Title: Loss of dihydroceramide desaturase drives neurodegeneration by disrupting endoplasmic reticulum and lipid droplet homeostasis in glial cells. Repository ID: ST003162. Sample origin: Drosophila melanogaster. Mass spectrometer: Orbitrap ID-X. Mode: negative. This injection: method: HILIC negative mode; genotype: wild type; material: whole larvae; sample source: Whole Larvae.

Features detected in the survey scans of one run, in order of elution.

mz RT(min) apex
138.056 0.90 5.6e4
164.105 0.90 1.6e5
181.160 0.90 9.0e4
669.435 0.90 7.9e4
243.171 0.90 4.7e4
198.114 0.90 3.3e4
352.212 0.91 1.6e5
312.182 0.91 1.3e5
112.986 0.91 1.1e5
182.046 0.91 1.0e5
141.092 0.91 9.8e4
114.056 0.91 8.5e4
186.114 0.91 8.1e4
145.087 0.91 4.9e4
200.130 0.91 4.2e4
176.616 0.91 3.6e4
594.275 0.92 1.2e5
330.134 0.92 1.0e5
130.059 0.92 1.0e5
202.101 0.92 7.9e4
169.124 0.92 7.7e4
130.087 0.92 6.9e4
141.021 0.92 6.3e4
142.051 0.92 3.4e4
317.126 0.93 9.2e4
171.103 0.93 1.0e5
598.310 0.94 1.6e5
202.108 0.94 1.0e5
523.289 0.94 8.5e4
92.025 0.94 6.5e4
111.020 0.94 2.8e4
242.176 0.95 1.2e5
742.540 0.95 9.1e4
494.252 0.95 6.1e4
119.025 0.95 5.6e4
155.002 0.95 3.9e4
107.025 0.95 3.5e4
269.213 0.95 3.1e4
108.020 0.95 3.1e4
109.041 0.95 2.4e4
